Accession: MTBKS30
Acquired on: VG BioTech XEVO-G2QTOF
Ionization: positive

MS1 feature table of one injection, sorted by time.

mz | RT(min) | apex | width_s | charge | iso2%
171.139 | 6.24 | 1.6e2 | 1 | - | -
671.338 | 6.24 | 1.4e2 | 3 | - | -
465.218 | 6.24 | 1.1e2 | 2 | - | -
493.188 | 6.25 | 4.4e2 | 2 | - | -
1348.413 | 6.25 | 2.0e2 | 3 | - | -
164.035 | 6.25 | 1.8e2 | 3 | - | -
356.589 | 6.25 | 1.4e2 | 2 | - | -
780.126 | 6.25 | 1.4e2 | 2 | - | -
387.091 | 6.25 | 2.9e2 | 2 | - | -
646.252 | 6.25 | 2.7e2 | 7 | - | -
164.041 | 6.25 | 1.6e2 | 4 | - | -
782.118 | 6.25 | 1.6e2 | 3 | - | -
717.296 | 6.25 | 1.3e2 | 2 | - | -
269.228 | 6.25 | 1.2e2 | 2 | - | -
369.117 | 6.26 | 4.9e2 | 2 | - | -
646.278 | 6.26 | 3.2e2 | 4 | - | -
602.281 | 6.26 | 2.9e2 | 5 | - | -
406.601 | 6.26 | 2.3e2 | 5 | - | -
678.225 | 6.26 | 2.1e2 | 3 | - | -
692.252 | 6.26 | 2.8e2 | 6 | - | -
693.196 | 6.26 | 1.2e2 | 3 | - | -
465.234 | 6.26 | 1.1e2 | 5 | - | -
616.294 | 6.27 | 4.6e2 | 8 | - | -
483.238 | 6.27 | 3.6e2 | 4 | - | -
717.261 | 6.27 | 1.8e2 | 2 | - | -
224.166 | 6.27 | 1.6e2 | 3 | - | -
645.406 | 6.27 | 1.5e2 | 4 | - | -
634.304 | 6.28 | 4.8e2 | 6 | - | -
449.107 | 6.28 | 3.1e2 | 7 | - | -
516.262 | 6.28 | 2.6e2 | 4 | - | -
153.125 | 6.28 | 2.4e2 | 13 | - | -
617.290 | 6.28 | 1.4e2 | 1 | - | -
407.106 | 6.28 | 1.4e2 | 1 | - | -
163.038 | 6.28 | 3.0e2 | 8 | - | -
623.210 | 6.28 | 2.7e2 | 5 | - | -
709.362 | 6.28 | 2.3e2 | 5 | - | -
151.110 | 6.28 | 1.3e2 | 4 | - | -
110.020 | 6.31 | 4.3e2 | 3 | - | -
453.264 | 6.31 | 3.3e2 | 7 | - | -
618.313 | 6.31 | 2.7e2 | 5 | - | -
648.223 | 6.31 | 2.6e2 | 6 | - | -
609.178 | 6.31 | 2.3e2 | 5 | - | -
527.193 | 6.31 | 2.0e2 | 6 | - | -
111.520 | 6.31 | 1.9e2 | 6 | - | -
89.505 | 6.31 | 1.4e2 | 4 | - | -
604.200 | 6.31 | 1.2e2 | 7 | - | -
603.184 | 6.32 | 3.5e2 | 6 | - | -
689.358 | 6.32 | 1.7e2 | 4 | - | -
441.311 | 6.32 | 1.3e2 | 4 | - | -
185.152 | 6.32 | 1.3e2 | 8 | - | -
570.234 | 6.33 | 2.6e2 | 3 | - | -
163.043 | 6.33 | 2.0e2 | 5 | - | -
405.270 | 6.33 | 1.7e2 | 2 | - | -
537.192 | 6.33 | 1.7e2 | 6 | - | -
184.983 | 6.33 | 1.4e2 | 5 | - | -
149.932 | 6.33 | 1.2e2 | 16 | - | -
158.004 | 6.33 | 1.1e2 | 5 | - | -
295.226 | 6.34 | 2.5e2 | 5 | - | -
635.318 | 6.34 | 2.4e2 | 6 | - | -
203.177 | 6.34 | 1.5e2 | 2 | - | -
239.164 | 6.34 | 1.2e2 | 7 | - | -
602.273 | 6.35 | 4.1e2 | 3 | - | -
659.420 | 6.35 | 3.8e2 | 4 | - | -
413.303 | 6.35 | 2.5e2 | 3 | - | -
526.208 | 6.35 | 2.2e2 | 3 | - | -
127.038 | 6.35 | 1.4e2 | 5 | - | -
677.408 | 6.35 | 1.1e2 | 2 | - | -
393.347 | 6.35 | 3.2e2 | 3 | - | -
603.202 | 6.35 | 2.5e2 | 5 | - | -
851.391 | 6.35 | 1.9e2 | 2 | - | -
483.204 | 6.35 | 1.6e2 | 6 | - | -
109.102 | 6.35 | 1.5e2 | 1 | - | -
1262.864 | 6.35 | 1.3e2 | 2 | - | -
622.195 | 6.35 | 1.3e2 | 2 | - | -
148.058 | 6.35 | 1.2e2 | 5 | - | -
660.411 | 6.35 | 1.1e2 | 2 | - | -
393.355 | 6.36 | 2.3e2 | 3 | - | -
169.980 | 6.36 | 1.8e2 | 3 | - | -
604.190 | 6.36 | 1.7e2 | 3 | - | -
677.436 | 6.36 | 1.3e2 | 3 | - | -
537.203 | 6.36 | 5.0e2 | 1 | - | -
943.493 | 6.36 | 2.4e2 | 3 | - | -
169.122 | 6.36 | 1.8e2 | 1 | - | -
944.483 | 6.36 | 1.2e2 | 4 | - | -
617.305 | 6.37 | 1.7e2 | 4 | - | -
128.950 | 6.37 | 1.4e2 | 4 | - | -
652.260 | 6.37 | 5.1e2 | 3 | - | -
527.202 | 6.37 | 1.6e2 | 2 | - | -
560.286 | 6.37 | 1.4e2 | 3 | - | -
112.519 | 6.37 | 1.3e2 | 2 | - | -
251.142 | 6.37 | 2.2e2 | 3 | - | -
654.257 | 6.37 | 1.2e2 | 2 | - | -
649.221 | 6.37 | 1.2e2 | 3 | - | -
499.229 | 6.38 | 5.2e2 | 1 | - | -
130.968 | 6.38 | 1.9e2 | 4 | - | -
463.218 | 6.38 | 1.2e2 | 4 | - | -
139.984 | 6.38 | 1.7e2 | 1 | - | -
653.265 | 6.38 | 1.7e2 | 3 | - | -
538.188 | 6.38 | 2.7e2 | 4 | - | -
648.213 | 6.38 | 2.6e2 | 2 | - | -
687.296 | 6.38 | 1.4e2 | 2 | - | -
463.206 | 6.38 | 1.3e2 | 2 | - | -
653.248 | 6.39 | 1.4e2 | 4 | - | -
190.955 | 6.39 | 1.2e2 | 2 | - | -
512.211 | 6.39 | 2.8e2 | 3 | 1 | -
481.238 | 6.39 | 2.4e2 | 2 | - | -
500.249 | 6.39 | 1.7e2 | 2 | - | -
473.186 | 6.39 | 1.4e2 | 2 | - | -
223.169 | 6.39 | 1.4e2 | 3 | - | -
623.201 | 6.40 | 3.2e2 | 4 | - | -
493.183 | 6.40 | 1.6e2 | 3 | - | -
542.275 | 6.40 | 1.3e2 | 3 | - | -
707.365 | 6.40 | 2.7e2 | 5 | - | -
616.285 | 6.40 | 2.7e2 | 3 | - | -
539.197 | 6.40 | 2.3e2 | 2 | - | -
482.216 | 6.40 | 2.0e2 | 2 | - | -
546.237 | 6.40 | 1.9e2 | 3 | - | -
483.211 | 6.40 | 1.8e2 | 6 | - | -
139.987 | 6.40 | 1.4e2 | 8 | - | -
154.989 | 6.40 | 1.4e2 | 6 | - | -
195.994 | 6.40 | 1.2e2 | 4 | - | -
677.217 | 6.41 | 1.3e2 | 4 | - | -
512.193 | 6.41 | 3.9e2 | 3 | - | -
308.172 | 6.41 | 1.6e2 | 2 | - | -
171.993 | 6.41 | 1.3e2 | 5 | - | -
568.216 | 6.41 | 1.3e2 | 2 | - | -
276.624 | 6.42 | 4.5e2 | 4 | - | -
164.037 | 6.42 | 1.9e2 | 4 | - | -
532.254 | 6.42 | 1.6e2 | 5 | - | -
656.257 | 6.42 | 1.4e2 | 4 | - | -
515.229 | 6.43 | 5.2e2 | 4 | - | -
634.299 | 6.43 | 4.5e2 | 4 | - | -
125.059 | 6.43 | 3.9e2 | 4 | - | -
298.125 | 6.43 | 2.3e2 | 4 | - | -
386.087 | 6.43 | 1.3e2 | 5 | - | -
188.958 | 6.43 | 1.2e2 | 4 | - | -
186.982 | 6.43 | 1.1e2 | 6 | - | -
576.242 | 6.44 | 1.7e2 | 3 | - | -
715.337 | 6.44 | 1.3e2 | 3 | - | -
715.312 | 6.44 | 1.2e2 | 4 | - | -
554.255 | 6.47 | 3.6e2 | 4 | - | -
517.221 | 6.47 | 2.0e2 | 4 | - | -
407.299 | 6.47 | 3.0e2 | 4 | - | -
634.314 | 6.47 | 1.5e2 | 1 | - | -
1082.901 | 6.47 | 1.2e2 | 5 | - | -
691.363 | 6.48 | 4.9e2 | 4 | - | -
425.306 | 6.48 | 4.2e2 | 3 | - | -
509.176 | 6.48 | 3.0e2 | 4 | - | -
407.291 | 6.48 | 3.4e2 | 2 | - | -
626.240 | 6.48 | 1.7e2 | 5 | - | -
623.186 | 6.48 | 1.4e2 | 3 | - | -
555.254 | 6.48 | 1.3e2 | 4 | - | -
355.096 | 6.48 | 1.1e2 | 3 | - | -
626.262 | 6.49 | 2.6e2 | 1 | - | -
581.201 | 6.49 | 1.3e2 | 2 | - | -
537.236 | 6.49 | 1.1e2 | 2 | - | -
710.392 | 6.49 | 3.5e2 | 2 | - | -
675.223 | 6.49 | 3.3e2 | 1 | - | -
594.241 | 6.49 | 3.2e2 | 1 | - | -
581.222 | 6.49 | 1.6e2 | 3 | - | -
197.156 | 6.49 | 1.2e2 | 7 | - | -
542.243 | 6.49 | 1.1e2 | 2 | - | -
529.180 | 6.49 | 3.7e2 | 2 | 1 | -
110.020 | 6.49 | 3.6e2 | 1 | - | -
190.960 | 6.49 | 2.0e2 | 1 | - | -
426.315 | 6.49 | 1.9e2 | 2 | - | -
555.189 | 6.49 | 1.6e2 | 2 | - | -
541.232 | 6.50 | 4.1e2 | 3 | - | -
618.310 | 6.50 | 3.5e2 | 3 | 1 | -
203.180 | 6.50 | 2.3e2 | 2 | - | -
156.990 | 6.50 | 1.4e2 | 1 | - | -
465.229 | 6.50 | 2.7e2 | 2 | 1 | -
130.049 | 6.50 | 1.8e2 | 3 | - | -
149.930 | 6.50 | 1.6e2 | 1 | - | -
624.196 | 6.50 | 1.2e2 | 2 | - | -
133.102 | 6.50 | 1.2e2 | 1 | - | -
541.215 | 6.50 | 4.5e2 | 2 | - | -
523.202 | 6.50 | 2.4e2 | 3 | - | -
558.255 | 6.50 | 2.0e2 | 2 | - | -
130.966 | 6.50 | 1.8e2 | 7 | - | -
195.993 | 6.50 | 1.2e2 | 2 | - | -
135.114 | 6.50 | 1.1e2 | 2 | - | -
527.191 | 6.51 | 2.9e2 | 3 | - | -
623.203 | 6.51 | 2.6e2 | 3 | - | -
111.521 | 6.51 | 2.4e2 | 5 | - | -
711.380 | 6.51 | 1.3e2 | 3 | - | -
314.139 | 6.51 | 1.2e2 | 4 | - | -
163.039 | 6.51 | 2.6e2 | 8 | - | -
565.194 | 6.51 | 2.3e2 | 1 | - | -
186.954 | 6.51 | 2.2e2 | 1 | - | -
199.173 | 6.51 | 1.1e2 | 1 | - | -
525.278 | 6.51 | 3.1e2 | 1 | - | -
425.299 | 6.51 | 3.0e2 | 2 | - | -
579.182 | 6.51 | 1.7e2 | 2 | - | -
838.449 | 6.51 | 1.5e2 | 2 | - | -
148.058 | 6.51 | 1.2e2 | 3 | - | -
467.239 | 6.51 | 1.2e2 | 2 | - | -
656.268 | 6.51 | 1.2e2 | 2 | - | -
90.505 | 6.51 | 2.1e2 | 3 | - | -
139.989 | 6.51 | 1.9e2 | 3 | - | -
465.236 | 6.51 | 1.5e2 | 2 | - | -
663.414 | 6.52 | 1.5e2 | 2 | - | -
542.208 | 6.52 | 1.3e2 | 1 | - | -
113.019 | 6.52 | 1.2e2 | 2 | - | -
147.931 | 6.52 | 1.1e2 | 1 | - | -
559.209 | 6.52 | 1.1e2 | 2 | - | -
128.951 | 6.52 | 1.8e2 | 4 | - | -
648.199 | 6.52 | 1.8e2 | 2 | - | -
443.310 | 6.52 | 1.6e2 | 2 | - | -
625.214 | 6.52 | 1.6e2 | 2 | - | -
558.245 | 6.52 | 1.3e2 | 3 | - | -
565.209 | 6.53 | 4.1e2 | 5 | - | -
648.221 | 6.53 | 1.9e2 | 8 | - | -
127.039 | 6.53 | 1.6e2 | 3 | - | -
619.304 | 6.53 | 1.5e2 | 2 | - | -
507.259 | 6.53 | 1.5e2 | 2 | - | -
158.961 | 6.53 | 5.5e2 | 6 | - | -
449.106 | 6.53 | 2.5e2 | 2 | - | -
618.297 | 6.53 | 1.9e2 | 2 | - | -
632.276 | 6.53 | 1.3e2 | 2 | - | -
203.178 | 6.53 | 3.7e2 | 2 | - | -
565.225 | 6.53 | 2.8e2 | 1 | - | -
158.001 | 6.53 | 2.4e2 | 2 | - | -
139.113 | 6.53 | 1.5e2 | 2 | - | -
355.104 | 6.53 | 1.5e2 | 2 | - | -
656.278 | 6.53 | 1.4e2 | 1 | - | -
209.152 | 6.53 | 1.3e2 | 1 | - | -
563.226 | 6.54 | 2.2e2 | 2 | - | -
153.131 | 6.54 | 2.1e2 | 2 | - | -
113.015 | 6.54 | 1.5e2 | 3 | - | -
239.203 | 6.54 | 1.4e2 | 1 | - | -
632.209 | 6.54 | 1.1e2 | 2 | - | -
620.320 | 6.54 | 4.3e2 | 4 | - | -
558.260 | 6.54 | 2.1e2 | 2 | - | -
525.253 | 6.54 | 2.3e2 | 2 | - | -
621.333 | 6.54 | 1.7e2 | 2 | - | -
397.341 | 6.54 | 1.5e2 | 2 | - | -
224.166 | 6.55 | 1.9e2 | 10 | - | -
655.250 | 6.55 | 1.5e2 | 2 | - | -
184.985 | 6.55 | 2.0e2 | 5 | - | -
224.159 | 6.55 | 2.0e2 | 2 | - | -
619.312 | 6.55 | 1.5e2 | 3 | - | -
609.160 | 6.55 | 1.3e2 | 3 | - | -
89.507 | 6.55 | 1.3e2 | 1 | - | -
147.929 | 6.55 | 1.1e2 | 2 | - | -
707.353 | 6.55 | 1.1e2 | 2 | - | -
171.994 | 6.55 | 1.1e2 | 1 | - | -
603.186 | 6.56 | 2.0e2 | 3 | - | -
223.988 | 6.56 | 1.9e2 | 2 | - | -
620.346 | 6.56 | 1.9e2 | 1 | - | -
139.988 | 6.56 | 1.5e2 | 10 | - | -
183.136 | 6.56 | 1.3e2 | 1 | - | -
186.982 | 6.56 | 1.1e2 | 3 | - | -
648.211 | 6.56 | 3.6e2 | 2 | 1 | -
169.978 | 6.56 | 2.3e2 | 4 | - | -
509.194 | 6.56 | 1.5e2 | 2 | - | -
190.957 | 6.56 | 1.5e2 | 1 | - | -
691.361 | 6.56 | 1.2e2 | 2 | - | -
525.275 | 6.56 | 4.4e2 | 2 | - | -
618.308 | 6.56 | 2.9e2 | 3 | - | -
799.399 | 6.56 | 1.2e2 | 2 | - | -
295.227 | 6.56 | 1.9e2 | 2 | - | -
623.166 | 6.56 | 1.8e2 | 3 | - | -
623.194 | 6.57 | 2.0e2 | 6 | - | -
312.571 | 6.58 | 1.3e2 | 6 | - | -
147.078 | 6.58 | 1.2e2 | 2 | - | -
316.104 | 6.59 | 5.2e2 | 8 | - | -
568.213 | 6.59 | 5.2e2 | 7 | - | -
491.168 | 6.59 | 2.8e2 | 7 | - | -
538.674 | 6.59 | 2.3e2 | 5 | - | -
609.169 | 6.59 | 1.9e2 | 4 | - | -
335.086 | 6.59 | 1.3e2 | 6 | - | -
530.679 | 6.59 | 1.2e2 | 5 | - | -
334.081 | 6.60 | 2.9e2 | 6 | - | -
602.275 | 6.60 | 2.4e2 | 6 | - | -
547.161 | 6.60 | 1.7e2 | 7 | - | -
324.097 | 6.65 | 3.4e2 | 5 | - | -
148.062 | 6.65 | 1.8e2 | 6 | - | -
332.088 | 6.65 | 1.6e2 | 7 | - | -
130.047 | 6.65 | 1.5e2 | 9 | - | -
566.140 | 6.65 | 1.3e2 | 7 | - | -
553.226 | 6.65 | 1.2e2 | 6 | - | -
836.437 | 6.66 | 3.5e2 | 7 | - | -
303.581 | 6.66 | 2.9e2 | 6 | - | -
171.148 | 6.66 | 1.2e2 | 8 | - | -
251.138 | 6.67 | 3.4e2 | 6 | - | -
524.210 | 6.67 | 1.9e2 | 5 | - | -
186.961 | 6.67 | 1.5e2 | 6 | - | -
192.136 | 6.68 | 2.1e2 | 3 | - | -
293.213 | 6.68 | 1.2e2 | 6 | - | -
449.115 | 6.69 | 3.6e2 | 8 | - | -
499.225 | 6.69 | 1.5e2 | 7 | - | -
837.424 | 6.70 | 1.3e2 | 3 | - | -
649.210 | 6.70 | 1.3e2 | 6 | - | -
128.948 | 6.71 | 1.5e2 | 6 | - | -
497.217 | 6.72 | 1.6e2 | 9 | - | -
543.214 | 6.72 | 1.3e2 | 4 | - | -
184.987 | 6.73 | 3.0e2 | 5 | - | -
540.213 | 6.73 | 3.0e2 | 5 | - | -
586.279 | 6.73 | 2.3e2 | 7 | - | -
158.002 | 6.73 | 1.6e2 | 8 | - | -
355.094 | 6.73 | 1.3e2 | 7 | - | -
547.190 | 6.73 | 1.1e2 | 5 | - | -
182.964 | 6.73 | 1.3e2 | 4 | - | -
559.245 | 6.74 | 4.5e2 | 4 | - | -
586.289 | 6.74 | 3.3e2 | 5 | - | -
190.960 | 6.74 | 1.2e2 | 7 | - | -
579.187 | 6.75 | 4.6e2 | 5 | - | -
503.208 | 6.75 | 3.5e2 | 4 | - | -
449.099 | 6.75 | 2.2e2 | 3 | - | -
580.183 | 6.75 | 1.6e2 | 4 | - | -
148.061 | 6.75 | 1.3e2 | 8 | - | -
481.226 | 6.77 | 4.4e2 | 3 | - | -
578.189 | 6.77 | 3.6e2 | 3 | - | -
495.210 | 6.78 | 3.3e2 | 1 | - | -
510.176 | 6.78 | 2.5e2 | 4 | - | -
565.148 | 6.78 | 1.1e2 | 4 | - | -
182.983 | 6.79 | 1.8e2 | 1 | - | -
91.503 | 6.79 | 1.6e2 | 3 | - | -
147.930 | 6.79 | 1.6e2 | 2 | - | -
537.192 | 6.79 | 1.4e2 | 4 | - | -
163.036 | 6.80 | 2.9e2 | 4 | - | -
481.217 | 6.80 | 2.6e2 | 2 | - | -
186.978 | 6.80 | 1.5e2 | 2 | - | -
441.301 | 6.80 | 3.1e2 | 1 | - | -
295.229 | 6.80 | 1.8e2 | 6 | - | -
559.264 | 6.80 | 1.3e2 | 3 | - | -
922.418 | 6.81 | 2.8e2 | 2 | - | -
169.977 | 6.81 | 2.3e2 | 8 | - | -
541.206 | 6.81 | 1.7e2 | 1 | - | -
183.136 | 6.81 | 1.2e2 | 4 | - | -
139.987 | 6.81 | 2.0e2 | 3 | - | -
188.955 | 6.81 | 1.6e2 | 6 | - | -
355.100 | 6.81 | 1.5e2 | 1 | - | -
251.133 | 6.81 | 1.5e2 | 2 | - | -
510.197 | 6.81 | 1.3e2 | 3 | - | -
510.188 | 6.81 | 3.1e2 | 2 | - | -
186.956 | 6.81 | 2.0e2 | 1 | - | -
603.354 | 6.81 | 1.2e2 | 1 | - | -
158.961 | 6.82 | 4.7e2 | 10 | - | -
171.150 | 6.82 | 1.6e2 | 2 | - | -
519.198 | 6.82 | 3.5e2 | 1 | - | -
441.293 | 6.82 | 3.0e2 | 1 | - | -
130.050 | 6.82 | 1.9e2 | 4 | - | -
393.236 | 6.82 | 1.5e2 | 2 | - | -
421.236 | 6.82 | 3.7e2 | 2 | - | -
565.208 | 6.82 | 3.5e2 | 3 | - | -
163.039 | 6.82 | 3.0e2 | 5 | - | -
223.169 | 6.82 | 1.4e2 | 3 | - | -
241.180 | 6.82 | 1.2e2 | 2 | - | -
229.200 | 6.82 | 1.2e2 | 2 | - | -
158.959 | 6.83 | 5.0e2 | 2 | - | -
527.183 | 6.83 | 3.5e2 | 3 | - | -
251.141 | 6.83 | 2.7e2 | 9 | - | -
449.113 | 6.83 | 2.5e2 | 4 | - | -
586.234 | 6.83 | 1.2e2 | 4 | - | -
523.203 | 6.84 | 1.9e2 | 2 | - | -
113.015 | 6.84 | 1.5e2 | 3 | - | -
519.213 | 6.84 | 4.0e2 | 3 | 1 | -
223.991 | 6.84 | 2.0e2 | 3 | - | -
151.035 | 6.84 | 1.4e2 | 11 | - | -
190.958 | 6.84 | 1.7e2 | 4 | - | -
614.264 | 6.84 | 1.2e2 | 1 | - | -
211.166 | 6.85 | 1.4e2 | 5 | - | -
112.519 | 6.85 | 1.3e2 | 1 | - | -
497.210 | 6.85 | 3.1e2 | 3 | 1 | -
153.127 | 6.85 | 2.6e2 | 2 | - | -
149.931 | 6.85 | 1.8e2 | 3 | - | -
130.009 | 6.85 | 1.3e2 | 2 | - | -
130.965 | 6.85 | 2.2e2 | 1 | - | -
148.063 | 6.85 | 1.6e2 | 1 | - | -
147.115 | 6.85 | 1.4e2 | 1 | - | -
435.330 | 6.85 | 1.3e2 | 2 | - | -
211.173 | 6.86 | 3.1e2 | 1 | - | -
609.166 | 6.86 | 1.6e2 | 1 | - | -
102.033 | 6.86 | 1.2e2 | 2 | - | -
224.162 | 6.86 | 1.8e2 | 1 | - | -
295.227 | 6.86 | 1.2e2 | 1 | - | -
111.520 | 6.86 | 3.4e2 | 2 | - | -
511.201 | 6.86 | 1.6e2 | 1 | - | -
195.993 | 6.86 | 1.4e2 | 3 | - | -
623.190 | 6.86 | 1.2e2 | 1 | - | -
198.181 | 6.87 | 1.6e2 | 2 | - | -
527.211 | 6.87 | 1.2e2 | 2 | - | -
156.990 | 6.87 | 1.8e2 | 2 | - | -
167.141 | 6.87 | 1.5e2 | 1 | - | -
493.190 | 6.87 | 2.8e2 | 1 | - | -
154.991 | 6.87 | 1.7e2 | 1 | - | -
181.126 | 6.87 | 1.6e2 | 1 | - | -
631.274 | 6.88 | 3.7e2 | 3 | - | -
175.146 | 6.88 | 2.7e2 | 2 | - | -
453.335 | 6.88 | 2.0e2 | 3 | - | -
223.986 | 6.88 | 1.8e2 | 1 | - | -
619.320 | 6.88 | 1.1e2 | 2 | - | -
251.140 | 6.89 | 3.3e2 | 3 | 1 | -
631.297 | 6.89 | 1.6e2 | 2 | - | -
1008.544 | 6.89 | 1.4e2 | 2 | - | -
229.198 | 6.89 | 3.2e2 | 3 | - | -
193.159 | 6.89 | 2.6e2 | 3 | - | -
405.277 | 6.89 | 1.7e2 | 2 | - | -
